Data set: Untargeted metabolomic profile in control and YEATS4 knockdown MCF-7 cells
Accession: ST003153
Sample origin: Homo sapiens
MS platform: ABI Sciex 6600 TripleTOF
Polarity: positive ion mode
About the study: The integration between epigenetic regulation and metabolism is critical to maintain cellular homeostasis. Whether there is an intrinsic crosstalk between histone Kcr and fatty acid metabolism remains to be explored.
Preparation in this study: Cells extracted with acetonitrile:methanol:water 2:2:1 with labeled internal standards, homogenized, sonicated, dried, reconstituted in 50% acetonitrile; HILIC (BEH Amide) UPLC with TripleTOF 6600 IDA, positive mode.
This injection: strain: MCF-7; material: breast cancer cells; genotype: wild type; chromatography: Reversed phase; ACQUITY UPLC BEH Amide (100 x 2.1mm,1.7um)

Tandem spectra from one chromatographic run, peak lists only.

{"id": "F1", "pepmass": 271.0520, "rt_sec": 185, "mz": [44.0637, 48.9646, 82.9786, 96.9982, 97.9918, 98.9750, 123.0659, 124.0078, 124.9910, 137.0676, 138.0202, 142.0213, 161.0775, 162.0528, 163.0849, 168.0560, 172.1267, 184.0226, 186.0317, 212.1841, 238.1739, 257.2908], "intensity": [362, 362, 724, 362, 1087, 3916, 362, 10000, 362, 724, 362, 724, 311, 362, 311, 311, 311, 362, 3398, 362, 362, 362]}

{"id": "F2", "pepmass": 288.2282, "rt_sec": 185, "mz": [57.0725, 60.0807, 85.0305, 109.1009, 124.0125, 127.1180, 144.1057, 186.0317], "intensity": [482, 482, 10000, 321, 482, 321, 321, 321]}

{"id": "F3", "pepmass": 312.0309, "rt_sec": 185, "mz": [52.0687, 54.9876, 85.0318, 98.9750, 109.9938, 111.0931, 112.0253, 116.9634, 124.0110, 136.0674, 138.0236, 142.0213, 149.0277, 158.9974, 172.0217, 186.0336, 204.0464, 205.0877, 210.8841, 229.9949, 252.0027, 268.0341], "intensity": [379, 379, 757, 379, 757, 379, 379, 379, 10000, 757, 1136, 757, 379, 379, 379, 6313, 379, 379, 379, 379, 379, 757]}

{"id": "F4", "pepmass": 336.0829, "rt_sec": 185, "mz": [58.0673, 65.8890, 91.0251, 97.9653, 124.0110, 149.1478, 151.0625, 157.0540, 190.9129, 219.1786, 221.9818, 223.8009, 225.0810, 234.9296, 251.0287, 254.9854, 265.9742, 283.1367, 291.9900, 295.2072, 312.3244, 329.0821], "intensity": [5000, 5000, 5000, 5000, 10000, 5000, 5000, 10000, 5000, 4285, 4285, 4285, 4285, 10000, 5000, 5000, 5000, 10000, 5000, 10000, 5000, 5000]}

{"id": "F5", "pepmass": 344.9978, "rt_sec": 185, "mz": [83.9982, 98.9834, 104.9963, 107.0671, 122.8384, 123.0799, 130.9332, 136.0674, 148.9351, 169.0760, 183.1200, 192.8656, 194.0775, 210.0604, 218.8147, 231.9813, 234.1117, 244.0594, 249.0997, 262.9938, 264.1483, 328.0861], "intensity": [2000, 2000, 10000, 2000, 2000, 2000, 2000, 2000, 2000, 2000, 2000, 2000, 2000, 2000, 2000, 3999, 2000, 2000, 2000, 2000, 2000, 6001]}

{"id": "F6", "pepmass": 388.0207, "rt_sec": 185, "mz": [57.0746, 60.0862, 71.0893, 85.0279, 101.0650, 111.0457, 129.0568, 136.0608, 144.0702, 147.9590, 171.0719, 191.1402, 207.1740, 209.1875, 214.9588, 227.2050, 239.9209, 249.2639, 265.9673, 268.9736, 283.9744, 328.9929], "intensity": [1454, 1454, 1454, 10000, 2908, 7266, 7266, 1454, 1454, 1454, 1454, 1454, 1454, 1454, 1454, 2908, 1454, 1454, 1454, 2908, 1454, 2908]}

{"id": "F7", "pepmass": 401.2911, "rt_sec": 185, "mz": [47.9832, 69.9363, 72.0786, 85.0421, 86.1004, 100.1080, 101.0636, 129.0584, 148.1608, 184.0989, 185.1682, 189.1326, 194.9341, 202.1338, 213.1617, 226.8365, 231.9492, 252.9987, 261.0851, 268.9828, 283.9673, 394.3621], "intensity": [2500, 2500, 2500, 2500, 10000, 2500, 2500, 2500, 2500, 2500, 10000, 10000, 2500, 2500, 5000, 2500, 2500, 2500, 2500, 2500, 2500, 2500]}

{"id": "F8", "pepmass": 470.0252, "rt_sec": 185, "mz": [70.0504, 74.1043, 86.0978, 101.0636, 112.9166, 156.2045, 163.0670, 201.9440, 213.1433, 252.0094, 305.1608, 312.0289, 344.0246, 348.2315, 349.0843, 370.0199, 376.2610, 385.0212, 388.0190, 409.1957, 410.0035, 429.4863], "intensity": [2500, 2500, 2500, 2500, 2500, 2500, 2500, 2500, 2500, 2500, 2500, 5000, 2500, 2500, 2500, 5000, 2500, 5000, 10000, 5000, 5000, 5000]}

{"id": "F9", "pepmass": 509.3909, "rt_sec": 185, "mz": [104.1125, 110.9628, 125.0036, 129.9525, 153.1076, 184.0779, 187.7975, 223.1895, 224.7606, 230.1015, 260.2343, 264.2603, 268.2895, 272.7553, 279.7981, 325.7407, 338.8853, 355.7247, 357.7553, 358.8886, 376.2337, 427.1072], "intensity": [565, 565, 565, 565, 565, 10000, 565, 565, 565, 565, 565, 1130, 565, 565, 565, 565, 565, 1130, 1130, 565, 565, 1130]}

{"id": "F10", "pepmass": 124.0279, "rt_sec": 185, "mz": [42.0361, 80.0502, 81.0530, 83.0029, 111.0072], "intensity": [10000, 468, 703, 468, 468]}

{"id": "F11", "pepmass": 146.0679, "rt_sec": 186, "mz": [40.0359, 42.0361, 43.0176, 44.0049, 54.9855, 56.0557, 56.9674, 59.0611, 61.0124, 71.9533, 72.0833, 84.0510, 85.9088, 87.0458, 91.0546, 98.9764, 99.9505, 101.0226, 117.0516, 118.0725, 119.0718, 129.0457], "intensity": [1714, 1714, 6001, 2000, 6001, 2000, 3999, 2000, 2000, 7998, 2000, 2000, 2000, 6001, 3999, 10000, 2000, 2000, 2000, 2000, 3999, 2000]}

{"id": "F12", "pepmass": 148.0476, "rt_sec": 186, "mz": [42.0343, 44.0497, 57.9860, 58.9963, 61.0124, 70.0315, 76.0219, 85.0123, 86.9920, 102.0422], "intensity": [423, 4087, 602, 10000, 688, 331, 544, 4070, 959, 391]}

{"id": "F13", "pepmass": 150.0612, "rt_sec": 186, "mz": [41.0398, 42.0343, 44.0506, 45.0336, 46.9405, 53.0397, 54.0361, 56.0536, 57.9871, 58.9952, 59.9892, 60.9904, 66.0454, 67.0531, 68.0499, 70.0715, 78.0175, 85.0136, 87.0064, 88.9905, 94.0670, 148.0462], "intensity": [2400, 4800, 2400, 4800, 1200, 2400, 1200, 2400, 1200, 4800, 2400, 10000, 3601, 3601, 2400, 1200, 1200, 3601, 4800, 2400, 4800, 2400]}

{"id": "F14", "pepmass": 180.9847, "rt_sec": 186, "mz": [54.9855, 71.9522, 98.9778], "intensity": [756, 393, 10000]}

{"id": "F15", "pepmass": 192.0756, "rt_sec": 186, "mz": [43.0186, 56.0504, 61.0113, 68.0511, 74.0244, 84.0458, 85.0305, 87.0274, 98.0627, 98.9778, 102.0578, 104.0537, 105.0409, 133.0337, 144.0702], "intensity": [1644, 10000, 9541, 2269, 660, 374, 374, 1625, 8916, 2786, 1656, 6294, 374, 3325, 1170]}

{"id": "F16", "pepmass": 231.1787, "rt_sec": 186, "mz": [45.9778, 55.0532, 56.0515, 57.0597, 61.0091, 65.0305, 71.8854, 72.0833, 74.0619, 86.0978, 87.0261, 98.0655, 102.0521, 104.0580, 108.9659, 130.0678, 133.0385, 136.9919, 144.0652, 151.0590, 157.0540, 171.0259], "intensity": [589, 2356, 2356, 589, 1768, 589, 589, 10000, 589, 2356, 589, 1768, 1178, 1768, 589, 589, 589, 589, 589, 505, 589, 589]}

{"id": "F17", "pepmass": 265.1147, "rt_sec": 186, "mz": [56.0483, 72.0822, 82.0314, 112.0417, 121.0583, 122.0732, 136.0658, 144.0551, 148.0650, 177.0681, 178.0775, 190.0808, 196.9741, 217.0864, 223.9859, 230.0759, 247.0942], "intensity": [339, 339, 1608, 339, 339, 509, 10000, 679, 509, 339, 1006, 339, 339, 339, 848, 509, 339]}

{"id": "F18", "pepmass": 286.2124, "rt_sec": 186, "mz": [46.0665, 46.9174, 57.0406, 58.0641, 60.0840, 80.9505, 83.0836, 85.0318, 89.9516, 97.1048, 98.9722, 100.0208, 104.9157, 123.0909, 129.0696, 136.0690, 137.0627, 138.0483, 144.1023, 169.0997, 172.8410, 191.1111], "intensity": [359, 359, 359, 359, 1436, 359, 359, 10000, 359, 1077, 718, 359, 359, 359, 359, 1077, 359, 359, 1077, 359, 359, 359]}

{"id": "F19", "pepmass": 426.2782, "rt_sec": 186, "mz": [42.0197, 44.0506, 85.0292, 88.0399, 112.0536, 112.9076, 148.0462, 185.1874, 201.9560, 207.1275, 253.1262, 254.2566, 256.9731, 271.2140, 274.9834, 278.7811, 283.9673, 285.2523, 319.9732, 365.1698, 365.9706, 418.9560], "intensity": [1550, 4648, 1550, 1550, 1550, 1550, 3101, 1550, 1550, 1550, 1550, 1550, 6201, 1550, 1550, 1550, 3101, 10000, 1550, 1550, 3101, 1550]}

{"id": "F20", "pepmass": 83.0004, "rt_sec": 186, "mz": [40.9354, 42.0352, 42.9928, 47.9190, 56.0536, 62.0630, 62.9586, 63.9651, 66.9013, 72.9306, 76.8932, 80.9088], "intensity": [417, 10000, 417, 417, 417, 417, 417, 417, 486, 417, 417, 417]}

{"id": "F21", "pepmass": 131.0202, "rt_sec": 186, "mz": [41.0254, 42.0352, 43.0250, 43.9117, 46.9954, 49.0394, 54.9876, 56.9632, 58.0213, 58.9963, 61.0157, 62.0365, 65.9894, 69.0857, 71.0478, 71.9534, 73.0146, 77.0116, 80.9720, 98.9708, 99.0883, 113.0749], "intensity": [2856, 3333, 2856, 2856, 2856, 2856, 10000, 3333, 2856, 6665, 2856, 2856, 2856, 2856, 2856, 6665, 2856, 2856, 2856, 3333, 3333, 6665]}

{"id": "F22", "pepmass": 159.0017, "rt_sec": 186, "mz": [41.0389, 42.0635, 43.0195, 52.9721, 54.9886, 56.0483, 56.9685, 58.0652, 59.9697, 66.9692, 68.0511, 70.0692, 70.9211, 71.9545, 72.0834, 76.9326, 82.0301, 98.0697, 98.9792, 117.0622, 131.0715, 142.0682], "intensity": [3157, 1354, 1354, 1354, 6313, 1354, 1578, 1354, 1354, 1354, 1578, 1354, 1354, 6313, 1354, 4736, 1578, 1578, 10000, 3157, 3157, 3157]}

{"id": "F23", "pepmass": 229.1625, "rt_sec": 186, "mz": [69.0693, 71.0111, 74.9316, 82.0161, 84.0819, 85.0331, 96.9124, 98.9792, 116.8510, 127.0752, 129.1431, 132.9753, 135.1346, 140.0037, 140.9531, 143.8241, 145.0655, 146.9266, 154.9337, 163.2142, 213.0941, 214.1190], "intensity": [812, 696, 696, 696, 10000, 696, 812, 1625, 696, 696, 696, 696, 696, 696, 696, 696, 696, 812, 812, 812, 812, 812]}

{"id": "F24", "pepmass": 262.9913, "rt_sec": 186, "mz": [45.0656, 98.9792, 104.9977, 115.0260, 119.0350, 145.1891, 147.0544, 149.0878, 153.1111, 164.0592, 166.0163, 171.9553, 172.9464, 183.9902, 185.1147, 203.0860, 207.1234, 211.8874, 212.1125, 217.0905, 222.0739, 232.0841], "intensity": [3333, 6667, 10000, 6667, 3333, 3333, 3333, 3333, 3333, 6667, 3333, 3333, 3333, 3333, 3333, 3333, 3333, 3333, 3333, 3333, 3333, 10000]}

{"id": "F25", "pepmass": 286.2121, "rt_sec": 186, "mz": [59.0741, 60.0818, 85.0292, 104.9949, 144.1074, 227.1351, 286.2121], "intensity": [429, 1072, 10000, 429, 643, 429, 429]}

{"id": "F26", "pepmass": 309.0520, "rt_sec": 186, "mz": [59.0633, 72.9414, 85.0292, 108.0071, 110.1294, 122.0779, 136.0641, 138.9696, 140.0037, 142.0012, 142.9540, 144.0770, 144.8185, 163.9872, 166.9356, 170.0770, 183.0060, 184.9981, 185.9953, 188.0769, 204.0023, 207.9941], "intensity": [10000, 1941, 1941, 647, 647, 1294, 1294, 647, 647, 1941, 647, 647, 647, 647, 647, 647, 647, 647, 1941, 1294, 647, 647]}

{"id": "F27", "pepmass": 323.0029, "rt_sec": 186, "mz": [59.0600, 73.0771, 78.9825, 84.0703, 98.9806, 104.9920, 122.0717, 144.0821, 146.9215, 151.9707, 153.0432, 193.9542, 207.8664, 208.8868, 222.0739, 222.9229, 232.0884, 240.9953, 246.1783, 258.9775, 264.1324, 306.2026], "intensity": [518, 1037, 518, 518, 2074, 1555, 518, 518, 518, 518, 518, 518, 518, 518, 518, 518, 518, 10000, 518, 518, 518, 1037]}

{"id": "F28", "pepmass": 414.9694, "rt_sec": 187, "mz": [44.0292, 45.0326, 86.0991, 92.0915, 98.9806, 136.0592, 153.8440, 185.8478, 198.1989, 204.9267, 217.9860, 240.9931, 256.9731, 258.9459, 270.2105, 274.9880, 285.9102, 294.8982, 309.6824, 330.6852, 373.3063, 389.0967], "intensity": [1221, 1221, 1221, 1221, 1221, 1221, 1221, 1221, 1221, 1221, 1221, 2441, 10000, 1221, 2441, 1221, 1221, 1221, 1221, 1221, 1221, 1221]}

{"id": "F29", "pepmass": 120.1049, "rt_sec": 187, "mz": [42.0343, 42.9504, 45.9178, 47.0522, 48.9912, 50.0166, 50.9030, 51.9269, 53.9132, 54.9032, 55.0595, 56.0504, 56.9865, 58.0716, 59.0805, 64.0224, 66.0534, 69.0460, 70.0186, 77.0362, 102.0976, 105.0481], "intensity": [4285, 4285, 4285, 4285, 5000, 4285, 4285, 4285, 4285, 4285, 4285, 5000, 4285, 5000, 5000, 5000, 5000, 5000, 5000, 5000, 10000, 5000]}

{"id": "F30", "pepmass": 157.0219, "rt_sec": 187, "mz": [43.0195, 44.0198, 52.0039, 54.9876, 56.9642, 58.0513, 59.0579, 60.0557, 60.9246, 63.9954, 66.9922, 71.0147, 71.9510, 72.0834, 73.0375, 74.9304, 75.9558, 76.0955, 84.0433, 98.9778, 111.0724, 130.0726], "intensity": [806, 691, 691, 5200, 691, 806, 1613, 691, 691, 691, 691, 691, 2418, 691, 691, 10000, 691, 691, 806, 5508, 806, 1613]}

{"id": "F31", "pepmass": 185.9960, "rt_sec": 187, "mz": [42.0070, 54.9824, 58.0652, 59.0622, 74.9316, 79.0562, 82.0722, 84.9981, 96.0442, 98.9792, 102.9685, 111.0694, 113.0122, 118.9967, 121.1372, 123.0597, 123.8999, 144.0500, 145.0114, 147.8753, 158.0825, 169.0467], "intensity": [5000, 5000, 5000, 5000, 5000, 5000, 10000, 10000, 5000, 10000, 10000, 5000, 5000, 4286, 4286, 4286, 4286, 5000, 5000, 5000, 5000, 5000]}

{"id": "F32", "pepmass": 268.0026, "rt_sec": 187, "mz": [136.0658], "intensity": [10000]}

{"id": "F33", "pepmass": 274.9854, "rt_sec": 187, "mz": [56.9653, 84.0794, 98.9792, 102.0749, 112.9674, 119.0396, 122.0639, 123.0550, 124.0423, 124.9329, 136.0641, 155.0912, 166.0199, 172.9464, 174.8980, 178.0756, 182.8539, 184.8337, 186.1372, 205.0615, 222.9544, 242.9234], "intensity": [552, 552, 1655, 552, 552, 552, 552, 552, 552, 552, 10000, 552, 552, 552, 552, 552, 473, 473, 473, 552, 552, 552]}

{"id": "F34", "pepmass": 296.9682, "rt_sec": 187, "mz": [96.9982, 98.9764, 99.0841, 132.0548, 135.0594, 136.0625, 137.0676, 140.0669, 150.0227, 154.9407, 164.8918, 170.8201, 172.9464, 185.0134, 196.9564, 208.8706, 214.9650, 223.0573, 224.1269, 241.1175, 257.1173, 265.9994], "intensity": [1866, 3733, 1866, 1866, 3733, 1866, 1866, 1866, 1866, 3733, 1866, 1866, 3733, 1866, 1866, 1866, 10000, 1866, 1866, 1866, 1866, 1866]}

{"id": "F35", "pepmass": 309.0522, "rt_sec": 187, "mz": [42.0352, 46.0636, 48.0329, 49.0177, 56.9653, 59.0643, 69.9692, 72.9450, 99.8789, 101.0608, 108.0100, 116.0957, 122.9007, 127.9226, 136.0707, 140.0120, 142.0012, 143.0986, 152.8799, 155.1454, 170.0550, 207.9718], "intensity": [2218, 739, 739, 739, 739, 10000, 739, 1478, 739, 739, 739, 739, 739, 739, 739, 739, 2218, 739, 739, 739, 739, 1478]}

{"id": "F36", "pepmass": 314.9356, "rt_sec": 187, "mz": [57.0640, 59.0611, 72.9954, 84.0858, 87.9621, 98.9778, 107.0788, 128.1150, 132.8603, 134.9696, 136.0690, 140.0003, 151.1057, 157.0822, 159.0895, 170.0697, 174.9166, 176.1082, 218.8313, 232.9327, 236.7533, 256.9776], "intensity": [1511, 3022, 1511, 1511, 1511, 10000, 1511, 1511, 1511, 1511, 1511, 1511, 1511, 3022, 1511, 1511, 1511, 1511, 1511, 7554, 1511, 4531]}

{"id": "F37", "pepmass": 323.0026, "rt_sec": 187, "mz": [73.0783, 98.9750, 104.9992, 156.9449, 181.0757, 189.1036, 211.7974, 212.0450, 212.8520, 214.0265, 215.8974, 232.1761, 238.9815, 240.9953, 244.0704, 250.9931, 255.7895, 259.0137, 266.0109, 305.1878, 306.2002, 315.6764], "intensity": [2034, 6006, 1017, 1017, 1017, 1017, 1017, 872, 872, 872, 872, 1017, 1017, 10000, 1017, 1017, 2034, 3052, 1017, 1017, 2034, 1017]}

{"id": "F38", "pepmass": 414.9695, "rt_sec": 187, "mz": [44.0170, 128.9355, 136.0658, 137.9509, 191.8364, 223.9607, 225.2265, 241.0062, 256.9686, 274.9648, 281.2881, 281.6960, 282.9948, 297.9712, 303.1412, 308.1830, 312.9730, 333.1534, 338.8543, 341.9372, 369.0284, 374.0399], "intensity": [1544, 1544, 3088, 1544, 1544, 1544, 1544, 3088, 10000, 1544, 1544, 1544, 1544, 1544, 1544, 1544, 1544, 1544, 1544, 1544, 1544, 1544]}

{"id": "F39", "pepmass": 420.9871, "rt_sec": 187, "mz": [66.0248, 99.1037, 104.9992, 136.0690, 176.9933, 180.9887, 204.0003, 253.9721, 256.9754, 262.9870, 269.1627, 271.0497, 271.7489, 274.2195, 276.7855, 338.3991, 338.9707, 349.9015, 356.9902, 358.8780, 376.2719, 377.1421], "intensity": [2500, 2500, 7500, 5000, 2500, 2500, 2500, 2500, 10000, 2500, 2142, 2142, 2142, 2500, 2500, 2500, 7500, 2500, 2500, 2500, 5000, 2500]}

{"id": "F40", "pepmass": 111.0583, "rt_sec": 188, "mz": [54.0351, 55.0450, 71.9558, 81.0455, 82.0544, 83.0607, 111.0607], "intensity": [726, 581, 436, 2603, 10000, 1376, 436]}

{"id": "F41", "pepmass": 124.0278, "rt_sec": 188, "mz": [42.0343, 83.0005, 111.0059], "intensity": [10000, 500, 357]}

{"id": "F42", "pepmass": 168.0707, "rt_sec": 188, "mz": [42.0325, 45.0336, 53.0387, 62.9609, 65.0408, 67.0555, 68.0443, 77.0413, 78.0337, 81.0341, 85.0021, 85.9753, 88.9363, 94.0671, 95.0483, 106.0677, 108.0452, 109.0805, 122.0626, 123.0458, 140.1302, 150.0573], "intensity": [1327, 1327, 1327, 663, 663, 7930, 663, 663, 663, 663, 1327, 663, 663, 6919, 1991, 1327, 1327, 1327, 6904, 1327, 1327, 10000]}

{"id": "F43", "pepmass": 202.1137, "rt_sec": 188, "mz": [56.9654, 57.0715, 62.0620, 67.0544, 82.0099, 92.8904, 94.0535, 98.9766, 100.9818, 102.9701, 110.0647, 114.0575, 121.0693, 123.0692, 124.0816, 132.0437, 133.9366, 150.0539, 157.0595, 172.0864, 185.0825, 193.1236], "intensity": [3333, 10000, 3333, 3333, 3333, 3333, 3333, 6665, 6665, 6665, 6665, 3333, 3333, 3333, 3333, 2856, 2856, 3333, 3333, 3333, 3333, 3333]}

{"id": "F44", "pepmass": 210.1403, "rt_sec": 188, "mz": [41.0407, 43.0196, 44.0516, 57.0343, 59.0493, 63.9730, 70.0669, 74.9317, 81.0531, 88.0756, 88.9005, 90.0437, 92.0539, 100.0800, 106.0937, 118.0925, 148.0550, 149.0536, 150.0573, 152.0731, 154.1320, 163.1031], "intensity": [2373, 1187, 1187, 1187, 3560, 1187, 3560, 2373, 1187, 5933, 1187, 1187, 1187, 2373, 4746, 1187, 1187, 1187, 1187, 10000, 1187, 1187]}

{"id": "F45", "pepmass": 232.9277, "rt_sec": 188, "mz": [43.0113, 70.0669, 74.9342, 78.9202, 98.9794, 116.9347, 125.0855, 130.8915, 137.0217, 146.0627, 146.8911, 154.0919, 154.9339, 155.0581, 155.8835, 156.8976, 157.1194, 159.0986, 161.0599, 162.9111, 198.9696, 215.8708], "intensity": [3333, 3333, 3333, 3333, 10000, 3333, 3333, 6665, 3333, 3333, 3333, 2856, 2856, 2856, 2856, 2856, 2856, 2856, 2856, 2856, 3333, 3333]}

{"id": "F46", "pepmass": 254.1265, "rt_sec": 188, "mz": [43.9929, 47.9911, 66.0078, 81.0708, 91.0507, 97.0676, 98.9766, 132.8945, 133.0630, 135.0172, 139.0559, 152.0696, 180.1184, 194.9226, 201.1343, 210.1320, 212.0882, 213.0841, 219.7515, 226.0924, 231.9410, 254.1247], "intensity": [532, 532, 532, 532, 532, 532, 532, 532, 532, 532, 532, 532, 1064, 532, 532, 532, 532, 1064, 532, 532, 532, 10000]}

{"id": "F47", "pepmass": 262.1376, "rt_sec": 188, "mz": [46.0665, 54.0072, 70.0328, 72.0453, 73.0279, 76.0270, 89.0410, 98.0211, 100.0448, 100.9747, 124.0753, 134.1010, 134.8833, 140.1752, 142.0918, 149.9661, 150.0918, 156.0871, 159.8938, 175.0172, 202.1141, 254.1404], "intensity": [10000, 3333, 3333, 3333, 3333, 6665, 3333, 3333, 3333, 3333, 6665, 3333, 3333, 3333, 6665, 3333, 3333, 3333, 3333, 10000, 10000, 6665]}

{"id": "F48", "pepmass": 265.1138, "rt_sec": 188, "mz": [82.0315, 84.0472, 112.0433, 122.0750, 136.0659, 148.0687, 178.0777, 217.0929, 223.9841], "intensity": [1411, 368, 614, 368, 10000, 614, 1805, 640, 614]}

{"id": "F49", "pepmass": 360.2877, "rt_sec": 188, "mz": [44.0311, 60.0819, 69.0741, 72.0846, 82.0290, 83.0824, 85.0306, 86.0953, 95.0867, 103.0457, 104.0266, 107.0847, 121.0971, 125.1028, 136.0676, 144.1059, 145.0539, 148.0704, 163.1570, 214.9550, 283.1985, 309.3762], "intensity": [368, 1471, 368, 368, 368, 368, 10000, 735, 368, 368, 368, 368, 368, 368, 1471, 1104, 735, 735, 735, 1104, 1104, 735]}

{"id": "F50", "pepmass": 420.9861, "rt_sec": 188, "mz": [81.0518, 85.0293, 97.1008, 104.9936, 106.0344, 113.0676, 116.1049, 129.0347, 130.1482, 142.0315, 152.0800, 162.0209, 180.9795, 187.8305, 209.9100, 211.0865, 227.9091, 256.9757, 274.9837, 280.7513, 338.9815, 376.2751], "intensity": [2000, 3999, 2000, 7998, 2000, 2000, 2000, 2000, 2000, 3999, 2000, 2000, 3999, 2000, 2000, 2000, 2000, 10000, 3999, 3999, 7998, 3999]}

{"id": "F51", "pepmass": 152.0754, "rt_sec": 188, "mz": [47.9123, 49.9997, 52.0039, 53.0408, 65.0431, 70.0905, 71.9058, 77.0511, 79.0538, 81.0721, 92.0525, 93.0598, 94.0685, 106.0691, 107.0513, 108.0847, 110.0676, 111.1021, 124.0784, 134.9796, 144.0047, 152.0783], "intensity": [692, 692, 692, 807, 2423, 692, 692, 692, 1615, 807, 10000, 2423, 807, 2423, 1615, 4038, 807, 807, 1615, 807, 807, 4038]}

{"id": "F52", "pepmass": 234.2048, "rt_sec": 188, "mz": [45.0374, 55.0554, 83.0517, 89.0676, 92.0566, 98.9766, 100.1151, 101.0609, 103.9392, 107.0731, 108.0847, 111.0488, 123.0661, 126.0935, 127.0738, 146.0865, 150.1365, 155.0791, 173.0871, 191.1599, 217.1157, 234.2066], "intensity": [1721, 1721, 5166, 3442, 3442, 3442, 1721, 3442, 1721, 1721, 1721, 8608, 1721, 1721, 1721, 1721, 3442, 8608, 10000, 8608, 3442, 3442]}

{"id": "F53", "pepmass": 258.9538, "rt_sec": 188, "mz": [53.0786, 71.9701, 83.0235, 98.9752, 99.9844, 101.0623, 111.9555, 120.0616, 123.0817, 125.0415, 135.9250, 140.0654, 158.8169, 159.9666, 161.0706, 161.8778, 174.9930, 197.9717, 207.0934, 214.1069, 226.9787, 255.2372], "intensity": [3333, 3333, 3333, 10000, 3333, 3333, 3333, 6665, 3333, 3333, 3333, 3333, 2856, 2856, 2856, 2856, 3333, 3333, 3333, 3333, 3333, 3333]}

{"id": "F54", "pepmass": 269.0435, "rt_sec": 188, "mz": [55.0429, 59.0644, 60.0655, 81.0708, 82.0646, 85.0306, 89.9557, 97.0330, 98.9724, 105.0007, 113.1468, 119.0505, 120.0416, 123.0318, 124.0174, 136.0659, 137.0678, 148.1679, 172.9873, 176.9038, 180.9379, 182.0682], "intensity": [356, 356, 356, 356, 356, 356, 356, 356, 356, 356, 356, 356, 356, 356, 356, 7300, 10000, 356, 356, 356, 356, 356]}

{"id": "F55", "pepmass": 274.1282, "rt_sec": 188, "mz": [43.0527, 69.0717, 76.0282, 88.0809, 98.9766, 106.0923, 109.0306, 118.9493, 121.0276, 131.9307, 136.0594, 137.0661, 145.0809, 157.0824, 171.0629, 173.0778, 181.0854, 222.2125, 224.9864, 226.0248, 228.0725, 230.0911], "intensity": [2000, 2000, 2000, 6001, 3999, 3999, 2000, 2000, 2000, 2000, 2000, 3999, 3999, 6001, 3999, 10000, 2000, 2000, 2000, 2000, 2000, 2000]}

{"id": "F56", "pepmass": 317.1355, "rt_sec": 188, "mz": [40.9822, 54.9887, 97.9460, 98.9780, 117.8529, 119.0935, 138.1691, 147.0853, 158.9462, 172.9484, 173.0704, 175.9536, 176.9206, 177.9933, 178.8080, 190.9190, 198.9656, 204.0688, 214.9591, 234.9299, 238.8601, 256.9689], "intensity": [2000, 2000, 2000, 10000, 3999, 3999, 2000, 10000, 2000, 2000, 3999, 2000, 2000, 2000, 2000, 3999, 2000, 2000, 2000, 6001, 2000, 7998]}

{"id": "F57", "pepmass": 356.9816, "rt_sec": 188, "mz": [53.9938, 59.0493, 69.0332, 76.0527, 80.9506, 98.9165, 108.9352, 114.8996, 124.9661, 129.9350, 146.8757, 158.8045, 158.9976, 168.2093, 176.1569, 183.9847, 189.8409, 190.1237, 190.9229, 196.9527, 256.9712, 283.7096], "intensity": [5000, 5000, 5000, 5000, 10000, 5000, 5000, 5000, 5000, 10000, 5000, 5000, 5000, 5000, 10000, 5000, 5000, 5000, 5000, 5000, 10000, 10000]}

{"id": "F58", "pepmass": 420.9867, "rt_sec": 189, "mz": [45.9636, 82.8853, 83.9957, 104.9950, 112.0373, 120.0632, 124.1677, 180.9889, 241.0502, 253.2495, 253.8493, 256.9689, 270.9969, 280.9468, 283.9559, 303.8565, 306.3358, 311.9226, 319.9535, 333.2795, 338.9841, 376.2643], "intensity": [2000, 2000, 2000, 3999, 2000, 2000, 2000, 3999, 2000, 2000, 2000, 10000, 2000, 2000, 2000, 2000, 2000, 2000, 2000, 2000, 7998, 6001]}

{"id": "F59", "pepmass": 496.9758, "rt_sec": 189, "mz": [50.9633, 86.0118, 114.0530, 124.9959, 133.0890, 136.0692, 155.9852, 163.9874, 185.0748, 192.9010, 217.1426, 238.8753, 256.9712, 267.7676, 296.8930, 305.8392, 333.0692, 333.2026, 334.8696, 338.9867, 340.3853, 414.9705], "intensity": [1700, 1700, 1700, 1700, 1700, 1700, 1700, 1700, 1700, 1700, 1700, 1700, 10000, 1700, 1700, 1700, 1700, 1700, 1700, 6802, 1700, 6802]}

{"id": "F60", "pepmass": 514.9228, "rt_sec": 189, "mz": [123.0443, 172.9244, 207.2147, 256.9712, 265.1089, 285.8940, 287.2048, 321.0530, 338.9737, 350.8726, 372.9458, 379.1348, 381.7005, 394.2594, 402.9630, 412.8918, 423.7395, 428.9163, 439.4230, 440.9179, 446.2487, 497.2987], "intensity": [5000, 5000, 5000, 10000, 10000, 5000, 5000, 5000, 5000, 5000, 5000, 5000, 5000, 5000, 5000, 5000, 5000, 10000, 5000, 5000, 5000, 10000]}

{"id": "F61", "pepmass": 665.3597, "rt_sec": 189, "mz": [52.9293, 59.0795, 148.0311, 177.1188, 208.9013, 222.8100, 232.1486, 260.2074, 261.1491, 290.0628, 321.1512, 326.1040, 334.3194, 338.0222, 343.9651, 363.1750, 402.7853, 406.2281, 434.2240, 435.8186, 461.0411, 533.3274], "intensity": [1826, 1826, 1826, 1826, 1826, 1826, 1826, 1826, 1826, 1826, 5479, 1826, 1826, 1826, 1826, 1826, 1826, 3652, 10000, 1826, 1826, 3652]}

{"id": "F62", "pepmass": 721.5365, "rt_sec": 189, "mz": [59.0655, 151.8462, 152.0385, 197.8847, 229.2094, 245.7488, 267.1976, 271.0316, 299.8108, 346.3698, 383.8534, 387.0651, 434.2328, 447.7611, 500.2742, 502.6534, 524.9127, 538.9668, 544.4030, 574.8739, 580.7655, 587.4976], "intensity": [10000, 10000, 10000, 10000, 10000, 10000, 10000, 10000, 10000, 10000, 10000, 10000, 10000, 10000, 10000, 10000, 10000, 10000, 10000, 10000, 10000, 10000]}

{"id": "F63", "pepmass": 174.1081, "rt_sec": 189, "mz": [40.9957, 42.0607, 45.0477, 49.9202, 55.8969, 56.9197, 60.9049, 61.0399, 62.0763, 62.9207, 64.0056, 70.0680, 74.9292, 76.1102, 103.0527, 121.8886, 130.0710, 146.0676, 156.0992, 157.0787, 162.9378, 165.2114], "intensity": [528, 528, 528, 528, 528, 528, 616, 528, 528, 528, 528, 1232, 616, 616, 1847, 616, 10000, 616, 616, 1232, 616, 616]}
